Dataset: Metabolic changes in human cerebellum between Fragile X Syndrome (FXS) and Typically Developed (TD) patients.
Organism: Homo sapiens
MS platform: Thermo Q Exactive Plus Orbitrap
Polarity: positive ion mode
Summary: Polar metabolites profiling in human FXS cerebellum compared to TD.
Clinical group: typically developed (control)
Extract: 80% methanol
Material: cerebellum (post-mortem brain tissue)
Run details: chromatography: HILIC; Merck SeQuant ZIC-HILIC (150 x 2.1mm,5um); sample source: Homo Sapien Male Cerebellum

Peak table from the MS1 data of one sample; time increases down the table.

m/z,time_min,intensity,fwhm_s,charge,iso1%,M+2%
130.081,12.55,3.0e4,7,-,-,-
760.219,12.55,2.7e4,13,-,-,-
289.053,12.55,2.6e4,12,-,-,-
158.991,12.55,2.3e4,26,-,-,-
159.157,12.55,2.1e4,16,-,-,-
173.165,12.55,2.0e4,17,-,-,-
223.169,12.55,1.8e4,12,-,-,-
246.054,12.57,8.7e4,19,-,-,-
301.009,12.59,4.2e4,22,-,-,-
87.045,12.59,3.0e4,16,-,-,-
270.148,12.59,2.8e4,22,-,-,-
194.154,12.59,2.5e4,26,-,-,-
240.988,12.62,3.0e4,22,-,-,-
157.097,12.62,2.6e4,29,-,-,-
171.100,12.62,2.4e4,13,-,-,-
174.112,12.64,2.9e4,10,-,-,-
208.133,12.64,2.8e4,51,-,-,-
182.009,12.64,2.1e4,25,-,-,-
134.081,12.69,5.5e4,32,-,-,-
198.185,12.69,2.0e4,9,-,-,-
437.345,12.69,2.0e4,7,-,-,-
365.207,12.72,3.5e4,174,-,-,-
143.082,12.72,3.1e4,84,-,-,-
138.091,12.72,2.8e4,64,-,-,-
182.118,12.72,2.5e4,22,-,-,-
183.186,12.72,2.4e4,22,-,-,-
216.878,12.72,2.2e4,9,-,-,-
147.065,12.74,2.9e4,71,-,-,-
199.133,12.74,2.7e4,12,-,-,-
759.221,12.74,2.5e4,23,-,-,-
258.170,12.74,2.0e4,9,-,-,-
714.725,12.76,2.3e5,22,-,-,-
132.077,12.76,9.9e4,6,-,-,-
714.391,12.76,7.4e4,16,-,-,-
212.087,12.76,5.6e4,12,-,-,-
659.824,12.76,5.2e4,28,-,-,-
659.979,12.76,4.3e4,32,-,-,-
857.671,12.76,4.1e4,10,-,-,-
215.094,12.79,3.8e4,36,-,-,-
388.022,12.79,2.4e4,7,-,-,-
779.700,12.81,1.5e5,22,-,-,-
360.032,12.81,8.2e4,10,-,-,-
304.066,12.81,7.3e4,13,-,-,-
659.901,12.81,6.2e4,22,-,-,-
308.279,12.81,2.3e4,22,-,-,-
154.123,12.81,1.8e4,12,-,-,-
367.135,12.84,2.6e5,10,1,12,-
366.041,12.84,7.1e4,12,-,-,-
419.023,12.84,4.2e4,9,-,-,-
382.014,12.84,4.1e4,10,-,-,-
255.195,12.84,2.5e4,19,-,-,-
228.123,12.84,2.2e4,15,-,-,-
779.609,12.86,1.3e5,10,-,-,-
714.976,12.86,1.1e5,19,-,-,-
846.065,12.86,8.2e4,22,-,-,-
659.670,12.86,6.9e4,17,-,-,-
857.569,12.86,6.1e4,16,-,-,-
659.747,12.86,6.0e4,17,-,-,-
84.045,12.86,2.6e4,15,-,-,-
714.558,12.88,1.8e5,16,3,82,-
779.517,12.88,1.8e5,9,-,-,-
714.475,12.88,1.4e5,13,3,155,-
779.791,12.88,1.1e5,17,-,-,-
779.427,12.88,1.0e5,25,-,-,-
175.111,12.88,8.9e4,7,-,-,-
857.369,12.88,5.8e4,13,-,-,-
612.837,12.88,3.4e4,15,-,-,-
174.149,12.88,2.7e4,19,-,-,-
164.092,12.88,2.7e4,13,-,-,-
714.642,12.91,2.6e5,29,-,-,-
779.973,12.91,5.6e4,15,-,-,-
73.077,12.91,2.3e4,48,-,-,-
214.981,12.91,2.2e4,22,-,-,-
176.116,12.93,2.1e5,19,-,-,-
386.206,12.93,1.3e5,15,-,-,-
219.083,12.93,1.1e5,17,-,-,-
846.164,12.93,1.0e5,13,-,-,-
769.605,12.93,8.7e4,23,-,-,-
651.128,12.93,6.9e4,10,-,-,-
715.060,12.93,6.6e4,12,-,-,-
231.039,12.93,4.2e4,19,-,-,-
180.138,12.93,2.5e4,20,-,-,-
201.992,12.93,2.0e4,9,-,-,-
650.974,12.96,1.1e5,10,-,-,-
158.093,12.96,9.3e4,17,-,-,-
213.075,12.96,8.8e4,15,-,-,-
253.020,12.96,6.7e4,15,-,-,-
129.114,12.96,4.5e4,20,-,-,-
612.622,12.96,3.7e4,17,-,-,-
124.076,12.96,2.8e4,17,-,-,-
82.014,12.96,2.5e4,28,-,-,-
604.690,12.96,2.0e4,16,-,-,-
130.098,12.98,9.9e4,16,-,-,-
845.864,12.98,9.0e4,17,2,67,-
704.887,12.98,8.2e4,13,-,-,-
846.264,12.98,5.9e4,26,-,-,-
235.057,12.98,4.3e4,15,-,-,-
179.090,12.98,3.8e4,13,-,-,-
98.985,12.98,3.1e4,44,-,-,-
136.112,12.98,2.9e4,10,-,-,-
219.109,13.01,2.5e5,16,-,-,-
704.971,13.01,1.2e5,25,-,-,-
845.964,13.01,5.5e4,35,-,-,-
272.065,13.01,5.5e4,17,-,-,-
156.158,13.01,2.4e4,30,-,-,-
437.345,13.01,2.2e4,12,-,-,-
685.203,13.01,2.0e4,13,-,-,-
768.968,13.03,1.3e5,12,-,-,-
769.423,13.03,1.3e5,17,-,-,-
650.820,13.03,7.9e4,10,-,-,-
650.897,13.03,7.4e4,19,-,-,-
216.159,13.03,2.9e4,52,-,-,-
270.148,13.03,2.9e4,13,-,-,-
258.170,13.03,2.5e4,12,-,-,-
134.118,13.03,2.3e4,13,-,-,-
705.055,13.05,2.6e5,22,3,77,-
769.241,13.05,2.3e5,28,-,-,-
769.332,13.05,2.3e5,17,-,-,-
769.514,13.05,1.3e5,22,-,-,-
141.102,13.05,2.8e4,32,-,-,-
705.556,13.08,1.1e5,13,-,-,-
651.052,13.08,8.7e4,25,-,-,-
651.205,13.08,6.6e4,13,-,-,-
134.081,13.08,5.4e4,23,-,-,-
939.848,13.08,4.9e4,17,-,-,-
214.981,13.08,3.3e4,129,-,-,-
940.070,13.08,3.2e4,15,-,-,-
83.050,13.08,2.1e4,13,-,-,-
769.059,13.10,1.9e5,25,-,-,-
705.472,13.10,1.8e5,17,-,-,-
260.172,13.10,6.4e4,22,-,-,-
768.877,13.10,4.7e4,23,-,-,-
88.079,13.10,4.4e4,54,-,-,-
211.169,13.10,2.6e4,74,-,-,-
769.697,13.13,8.2e4,10,-,-,-
845.764,13.13,6.7e4,13,-,-,-
212.087,13.15,6.1e4,13,-,-,-
127.098,13.15,2.7e4,23,-,-,-
114.055,13.15,2.5e4,9,-,-,-
238.936,13.15,2.2e4,20,-,-,-
120.089,13.15,2.1e4,13,-,-,-
353.207,13.15,2.0e4,7,-,-,-
651.282,13.18,4.5e4,9,-,-,-
166.123,13.18,2.3e4,7,-,-,-
132.089,13.20,3.0e4,42,-,-,-
182.009,13.20,2.9e4,126,-,-,-
221.928,13.20,2.7e4,36,-,-,-
118.069,13.20,2.2e4,26,-,-,-
183.149,13.20,2.2e4,26,-,-,-
82.014,13.20,2.1e4,6,-,-,-
444.332,13.22,3.7e4,76,-,-,-
158.992,13.25,3.4e4,52,-,-,-
300.905,13.25,2.7e4,19,-,-,-
258.170,13.25,2.5e4,13,-,-,-
174.149,13.25,2.2e4,19,-,-,-
136.112,13.25,2.2e4,15,-,-,-
219.027,13.25,2.2e4,9,-,-,-
272.222,13.25,1.7e4,9,-,-,-
307.948,13.27,2.7e4,134,-,-,-
158.922,13.27,2.6e4,32,-,-,-
182.190,13.27,2.4e4,29,-,-,-
650.897,13.30,5.4e4,10,-,-,-
258.939,13.30,4.3e4,170,-,-,-
183.186,13.30,2.8e4,46,-,-,-
143.118,13.30,2.7e4,20,-,-,-
247.897,13.30,2.3e4,16,-,-,-
141.113,13.32,8.7e4,221,-,-,-
188.107,13.32,2.5e4,9,-,-,-
196.876,13.34,2.8e4,13,-,-,-
285.181,13.34,2.8e4,35,-,-,-
126.103,13.34,2.7e4,105,-,-,-
119.090,13.34,2.6e4,97,-,-,-
117.066,13.34,2.6e4,22,-,-,-
230.139,13.34,2.3e4,16,-,-,-
139.941,13.34,1.9e4,12,-,-,-
126.078,13.37,2.7e4,20,-,-,-
197.154,13.37,2.5e4,23,-,-,-
251.200,13.37,2.0e4,16,-,-,-
124.087,13.39,5.7e4,67,-,-,-
105.045,13.39,2.3e4,15,-,-,-
196.126,13.39,2.2e4,25,-,-,-
708.513,13.39,2.1e4,13,-,-,-
189.135,13.42,2.8e4,7,-,-,-
336.310,13.42,2.1e4,13,-,-,-
184.170,13.42,1.8e4,13,-,-,-
94.066,13.44,2.6e4,116,-,-,-
290.269,13.44,2.0e4,15,-,-,-
131.082,13.44,1.8e4,12,-,-,-
239.128,13.47,2.6e4,15,-,-,-
184.133,13.47,2.4e4,38,-,-,-
137.025,13.47,2.4e4,12,-,-,-
154.123,13.47,2.4e4,15,-,-,-
183.149,13.47,2.2e4,39,-,-,-
316.284,13.47,2.1e4,17,-,-,-
197.117,13.47,1.9e4,12,-,-,-
217.993,13.47,1.8e4,15,-,-,-
651.127,13.49,2.7e4,9,-,-,-
255.232,13.49,2.4e4,32,-,-,-
201.160,13.49,1.7e4,19,-,-,-
190.050,13.51,2.6e4,22,-,-,-
